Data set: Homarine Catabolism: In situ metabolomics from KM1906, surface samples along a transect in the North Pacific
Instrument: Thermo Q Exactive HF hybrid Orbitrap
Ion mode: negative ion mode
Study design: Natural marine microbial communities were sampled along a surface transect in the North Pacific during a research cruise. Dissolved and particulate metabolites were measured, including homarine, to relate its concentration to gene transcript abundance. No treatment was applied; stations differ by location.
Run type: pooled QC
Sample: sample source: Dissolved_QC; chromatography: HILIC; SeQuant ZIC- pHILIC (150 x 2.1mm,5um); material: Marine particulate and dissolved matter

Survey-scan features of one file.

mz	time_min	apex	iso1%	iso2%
205.035	19.23	3.9e4	-	-
395.975	19.25	5.2e4	-	-
235.122	19.25	4.4e4	-	-
226.073	19.25	4.3e4	-	-
152.035	19.25	3.9e4	-	-
440.873	19.26	4.6e4	-	-
129.030	19.28	6.2e4	-	-
108.039	19.28	5.9e4	-	-
242.176	19.28	4.9e4	-	-
114.935	19.29	1.9e5	-	-
226.875	19.29	8.0e4	-	-
164.082	19.31	8.7e4	-	-
162.078	19.31	6.8e4	-	-
193.073	19.31	6.5e4	-	-
249.977	19.31	5.5e4	-	-
158.046	19.31	5.1e4	-	-
159.030	19.31	5.0e4	-	-
158.072	19.31	4.6e4	-	-
143.035	19.31	4.5e4	-	-
176.046	19.31	4.4e4	-	-
213.186	19.32	4.4e4	-	-
61.017	19.34	6.7e4	-	-
185.083	19.34	6.5e4	-	-
157.086	19.36	6.7e4	-	-
204.913	19.36	5.9e4	-	-
176.057	19.36	5.3e4	-	-
174.078	19.36	5.2e4	-	-
415.876	19.36	4.8e4	-	-
293.177	19.37	4.8e4	-	-
270.926	19.37	4.7e4	-	-
234.872	19.37	4.1e4	-	-
212.873	19.39	7.5e4	-	-
138.940	19.40	7.9e4	-	-
188.057	19.40	7.4e4	-	-
184.967	19.40	6.2e4	-	-
203.057	19.40	5.9e4	-	-
104.024	19.40	5.3e4	-	-
183.067	19.42	6.5e4	-	-
156.056	19.42	6.2e4	-	-
151.062	19.42	6.1e4	-	-
142.040	19.42	5.1e4	-	-
407.902	19.42	4.2e4	-	-
119.060	19.43	8.0e4	-	-
140.977	19.43	5.4e4	-	-
250.948	19.43	4.8e4	-	-
66.009	19.45	2.7e5	-	-
94.004	19.45	8.2e4	-	-
137.046	19.45	7.0e4	-	-
61.036	19.45	5.5e4	-	-
92.032	19.45	4.1e4	-	-
227.279	19.47	8.2e4	-	-
498.833	19.47	6.2e4	-	-
112.984	19.47	5.4e4	-	-
204.089	19.47	4.7e4	-	-
358.903	19.47	3.9e4	-	-
518.850	19.48	3.9e4	-	-
475.843	19.50	4.5e4	-	-
249.977	19.51	5.6e4	-	-
357.884	19.53	5.4e4	-	-
197.957	19.53	5.1e4	-	-
74.992	19.56	4.9e4	-	-
413.880	19.56	4.4e4	-	-
392.864	19.57	7.8e4	-	-
72.008	19.57	5.8e4	-	-
300.904	19.57	5.7e4	-	-
116.034	19.57	5.1e4	-	-
192.023	19.59	5.7e4	-	-
215.010	19.59	4.5e4	-	-
103.003	19.59	4.4e4	-	-
299.914	19.59	4.1e4	-	-
134.972	19.61	2.2e5	-	-
135.035	19.61	5.0e4	-	-
259.921	19.61	4.9e4	-	-
127.075	19.61	4.8e4	-	-
61.036	19.62	5.8e4	-	-
294.888	19.62	5.4e4	-	-
113.060	19.62	4.6e4	-	-
135.067	19.64	8.7e4	-	-
112.039	19.64	6.0e4	-	-
281.249	19.64	5.9e4	-	-
122.071	19.64	5.4e4	-	-
135.019	19.64	5.1e4	-	-
126.030	19.64	4.3e4	-	-
76.003	19.64	4.2e4	-	-
107.933	19.67	6.3e4	-	-
128.034	19.67	5.9e4	-	-
149.008	19.67	5.5e4	-	-
94.040	19.67	5.5e4	-	-
418.848	19.67	4.3e4	-	-
129.018	19.68	6.8e4	-	-
151.039	19.72	5.2e4	-	-
158.126	19.72	5.1e4	-	-
436.858	19.73	1.1e5	-	-
184.967	19.73	7.1e4	-	-
99.044	19.73	4.8e4	-	-
157.086	19.73	4.4e4	-	-
228.070	19.75	9.4e4	-	-
108.039	19.75	8.1e4	-	-
154.959	19.75	6.6e4	-	-
165.041	19.75	6.4e4	-	-
92.032	19.75	4.6e4	-	-
149.046	19.76	2.6e5	-	-
160.051	19.76	1.6e5	-	-
152.046	19.76	1.6e5	-	-
146.072	19.76	1.5e5	-	-
146.035	19.76	1.5e5	-	-
165.077	19.76	1.3e5	-	-
158.046	19.76	1.1e5	-	-
135.030	19.76	9.7e4	-	-
225.089	19.76	8.5e4	-	-
177.041	19.76	8.5e4	-	-
200.057	19.76	8.4e4	-	-
185.154	19.76	8.3e4	-	-
174.078	19.76	7.0e4	-	-
176.082	19.76	6.5e4	-	-
159.030	19.76	6.2e4	-	-
536.817	19.76	5.7e4	-	-
141.030	19.76	5.5e4	-	-
189.041	19.76	5.3e4	-	-
142.040	19.76	5.3e4	-	-
100.003	19.76	4.8e4	-	-
162.030	19.78	5.2e4	-	-
164.082	19.79	8.4e4	-	-
217.073	19.79	6.0e4	-	-
134.972	19.81	1.8e5	-	-
78.966	19.81	1.7e5	-	-
123.547	19.81	4.3e4	-	-
141.000	19.82	1.8e5	-	-
312.899	19.82	8.4e4	-	-
287.954	19.82	7.8e4	-	-
112.998	19.82	7.3e4	-	-
146.024	19.82	5.2e4	-	-
93.019	19.82	5.2e4	-	-
215.010	19.82	4.7e4	-	-
428.836	19.82	4.3e4	-	-
99.925	19.86	6.7e4	-	-
232.084	19.86	4.5e4	-	-
100.039	19.87	9.0e4	-	-
110.024	19.87	8.1e4	-	-
227.057	19.87	6.8e4	-	-
61.116	19.87	5.8e4	-	-
250.948	19.87	5.6e4	-	-
112.985	19.87	5.6e4	-	-
127.075	19.87	5.6e4	-	-
112.039	19.87	5.1e4	-	-
286.912	19.87	4.3e4	-	-
116.079	19.87	3.9e4	-	-
240.871	19.89	7.0e4	-	-
415.876	19.89	5.0e4	-	-
243.100	19.90	6.4e4	-	-
116.034	19.90	5.7e4	-	-
190.062	19.90	5.5e4	-	-
102.055	19.90	5.2e4	-	-
151.039	19.90	4.6e4	-	-
220.936	19.90	3.9e4	-	-
61.017	19.92	1.1e5	-	-
211.912	19.92	7.4e4	-	-
144.110	19.92	3.8e4	-	-
206.163	19.93	7.4e4	-	-
238.870	19.93	4.1e4	-	-
114.935	19.97	1.8e5	-	-
211.281	19.97	8.4e4	-	-
235.121	19.97	6.4e4	-	-
157.011	19.98	8.5e4	-	-
191.093	19.98	7.9e4	-	-
204.089	19.98	7.6e4	-	-
168.041	19.98	5.6e4	-	-
219.088	19.98	4.7e4	-	-
180.077	19.98	4.2e4	-	-
200.094	20.00	6.6e4	-	-
229.084	20.00	5.5e4	-	-
135.035	20.00	4.4e4	-	-
162.067	20.01	2.7e5	-	-
138.066	20.01	2.3e5	-	-
172.062	20.01	1.9e5	-	-
133.040	20.01	1.7e5	-	-
193.073	20.01	1.2e5	-	-
210.078	20.01	1.1e5	-	-
160.062	20.01	9.4e4	-	-
188.057	20.01	9.0e4	-	-
185.083	20.01	8.3e4	-	-
119.060	20.01	8.1e4	-	-
107.037	20.01	8.0e4	-	-
104.024	20.01	7.4e4	-	-
146.054	20.01	7.3e4	-	-
151.050	20.01	6.4e4	-	-
162.078	20.01	6.3e4	-	-
154.061	20.01	5.9e4	-	-
141.030	20.01	5.7e4	-	-
138.943	20.01	5.4e4	-	-
215.093	20.01	4.3e4	-	-
153.030	20.01	4.0e4	-	-
198.078	20.03	1.3e5	-	-
158.046	20.03	8.2e4	-	-
142.040	20.03	6.6e4	-	-
212.015	20.03	5.9e4	-	-
204.913	20.03	5.8e4	-	-
255.100	20.03	5.1e4	-	-
156.056	20.04	7.1e4	-	-
227.277	20.04	6.9e4	-	-
196.062	20.04	6.1e4	-	-
135.019	20.04	5.7e4	-	-
195.939	20.04	5.5e4	-	-
259.921	20.04	4.9e4	-	-
281.249	20.04	4.3e4	-	-
176.046	20.04	4.1e4	-	-
294.889	20.06	7.0e4	-	-
100.003	20.06	6.9e4	-	-
414.846	20.06	6.1e4	-	-
140.977	20.06	5.2e4	-	-
418.848	20.06	5.0e4	-	-
141.066	20.06	4.5e4	-	-
122.024	20.07	5.2e4	-	-
168.077	20.07	4.8e4	-	-
93.017	20.09	6.0e4	-	-
157.086	20.09	5.9e4	-	-
143.071	20.11	6.8e4	-	-
149.054	20.12	4.3e4	-	-
359.880	20.15	6.0e4	-	-
136.936	20.15	4.9e4	-	-
154.061	20.15	4.7e4	-	-
97.003	20.15	3.9e4	-	-
61.036	20.17	6.5e4	-	-
127.076	20.17	5.2e4	-	-
200.057	20.18	7.6e4	-	-
227.277	20.18	7.2e4	-	-
177.041	20.18	5.6e4	-	-
299.914	20.18	5.6e4	-	-
360.889	20.18	4.7e4	-	-
215.010	20.18	4.6e4	-	-
235.122	20.20	6.2e4	-	-
174.078	20.20	5.0e4	-	-
314.887	20.21	5.2e4	-	-
274.881	20.21	4.8e4	-	-
151.051	20.23	7.7e4	-	-
135.067	20.23	5.6e4	-	-
156.951	20.25	4.9e4	-	-
129.091	20.28	2.4e5	-	-
283.630	20.29	4.9e4	-	-
94.004	20.31	1.2e5	-	-
127.050	20.31	9.7e4	-	-
212.018	20.31	9.1e4	-	-
179.057	20.31	9.0e4	-	-
115.014	20.31	7.3e4	-	-
149.008	20.31	4.8e4	-	-
158.126	20.31	4.4e4	-	-
124.051	20.32	2.4e5	-	-
112.039	20.32	7.4e4	-	-
160.062	20.32	7.3e4	-	-
72.008	20.32	6.6e4	-	-
141.937	20.32	4.8e4	-	-
180.077	20.32	4.7e4	-	-
129.030	20.34	7.0e4	-	-
112.998	20.34	6.2e4	-	-
135.019	20.34	6.0e4	-	-
215.068	20.34	5.3e4	-	-
93.020	20.34	5.1e4	-	-
322.887	20.34	5.0e4	-	-
95.060	20.34	5.0e4	-	-
123.545	20.34	4.2e4	-	-
107.037	20.35	6.7e4	-	-
74.993	20.35	5.1e4	-	-
171.102	20.35	4.6e4	-	-
135.030	20.37	9.8e4	-	-
199.062	20.37	7.6e4	-	-
240.871	20.37	7.5e4	-	-
212.016	20.37	7.4e4	-	-
92.032	20.37	5.8e4	-	-
211.912	20.37	5.7e4	-	-
168.041	20.37	5.4e4	-	-
162.078	20.37	4.9e4	-	-
94.040	20.37	4.9e4	-	-
61.017	20.39	1.7e5	-	-
366.927	20.39	8.4e4	-	-
204.913	20.39	7.3e4	-	-
216.921	20.39	7.2e4	-	-
283.638	20.39	5.9e4	-	-
176.082	20.39	5.2e4	-	-
227.202	20.39	5.1e4	-	-
99.044	20.39	4.6e4	-	-
227.277	20.40	7.2e4	-	-
136.936	20.40	6.2e4	-	-
129.018	20.40	6.2e4	-	-
212.236	20.40	5.4e4	-	-
185.154	20.42	7.9e4	-	-
237.124	20.42	7.3e4	-	-
200.094	20.42	7.0e4	-	-
126.030	20.42	5.3e4	-	-
415.876	20.42	4.3e4	-	-
249.977	20.43	4.7e4	-	-
143.035	20.43	4.0e4	-	-
210.932	20.45	6.8e4	-	-
220.936	20.45	5.5e4	-	-
151.062	20.46	8.3e4	-	-
110.024	20.46	7.7e4	-	-
116.034	20.46	6.5e4	-	-
222.915	20.46	6.3e4	-	-
117.045	20.46	5.4e4	-	-
103.003	20.48	5.3e4	-	-
146.055	20.48	5.2e4	-	-
102.055	20.48	4.9e4	-	-
100.003	20.51	5.5e4	-	-
334.896	20.51	4.7e4	-	-
112.985	20.53	6.9e4	-	-
215.010	20.53	5.0e4	-	-
172.007	20.53	4.0e4	-	-
196.903	20.54	7.1e4	-	-
184.967	20.54	7.1e4	-	-
227.276	20.56	6.9e4	-	-
414.846	20.56	6.1e4	-	-
268.925	20.57	4.7e4	-	-
61.017	20.59	1.2e5	-	-
157.086	20.59	6.8e4	-	-
217.073	20.59	6.0e4	-	-
226.875	20.59	5.8e4	-	-
297.918	20.59	5.6e4	-	-
197.957	20.59	5.4e4	-	-
136.936	20.59	5.3e4	-	-
293.176	20.59	5.0e4	-	-
61.036	20.59	4.7e4	-	-
119.024	20.60	1.8e5	-	-
115.029	20.60	6.9e4	-	-
200.057	20.60	5.9e4	-	-
149.054	20.60	5.7e4	-	-
156.951	20.60	5.5e4	-	-
195.939	20.60	5.5e4	-	-
189.041	20.60	4.9e4	-	-
213.186	20.60	4.1e4	-	-
314.887	20.62	5.4e4	-	-
88.003	20.62	4.8e4	-	-
127.075	20.62	4.7e4	-	-
152.035	20.62	4.5e4	-	-
250.948	20.64	8.2e4	-	-
129.030	20.64	7.2e4	-	-
165.041	20.64	6.4e4	-	-
227.057	20.65	9.2e4	-	-
259.921	20.65	4.1e4	-	-
204.089	20.67	6.6e4	-	-
414.846	20.67	6.0e4	-	-
237.089	20.67	5.6e4	-	-
244.906	20.67	4.3e4	-	-
280.903	20.68	6.9e4	-	-
357.884	20.68	6.8e4	-	-
103.003	20.68	4.3e4	-	-
141.066	20.68	3.9e4	-	-
156.954	20.70	1.5e5	-	-
498.832	20.70	5.9e4	-	-
221.009	20.70	5.7e4	-	-
158.126	20.70	5.7e4	-	-
151.039	20.70	5.2e4	-	-
171.102	20.71	4.0e4	-	-
473.283	20.73	1.1e5	-	-
204.913	20.73	6.2e4	-	-
254.907	20.76	6.0e4	-	-
117.055	20.76	4.0e4	-	-
146.024	20.78	7.0e4	-	-
227.202	20.78	6.2e4	-	-
286.912	20.78	6.0e4	-	-
260.874	20.78	5.1e4	-	-
227.279	20.79	8.3e4	-	-
116.034	20.79	6.9e4	-	-
92.032	20.79	6.1e4	-	-
140.977	20.81	5.6e4	-	-
102.055	20.81	5.0e4	-	-
112.998	20.81	4.5e4	-	-
187.097	20.82	7.3e4	-	-
215.010	20.82	5.5e4	-	-
128.034	20.82	5.4e4	-	-
322.886	20.82	5.0e4	-	-
138.940	20.82	4.9e4	-	-
142.040	20.84	7.0e4	-	-
536.817	20.84	5.7e4	-	-
162.078	20.84	5.2e4	-	-
120.971	20.84	5.2e4	-	-
74.992	20.85	5.4e4	-	-
94.997	20.85	4.6e4	-	-
99.925	20.87	4.1e4	-	-
226.874	20.87	4.0e4	-	-
232.084	20.88	7.5e4	-	-
196.062	20.88	6.8e4	-	-
87.019	20.88	6.3e4	-	-
212.018	20.90	6.9e4	-	-
192.023	20.90	5.9e4	-	-
93.017	20.90	4.7e4	-	-
215.068	20.90	4.2e4	-	-
154.061	20.92	8.2e4	-	-
274.881	20.93	4.5e4	-	-
235.121	20.93	4.5e4	-	-
88.003	20.93	4.0e4	-	-
173.046	20.95	2.1e5	-	-
172.062	20.95	2.1e5	-	-
144.056	20.95	2.0e5	-	-
146.035	20.95	1.9e5	-	-
201.078	20.95	1.7e5	-	-
178.062	20.95	1.6e5	-	-
191.057	20.95	1.5e5	-	-
94.029	20.95	1.4e5	-	-
160.062	20.95	1.3e5	-	-
174.067	20.95	1.2e5	-	-
135.019	20.95	1.1e5	-	-
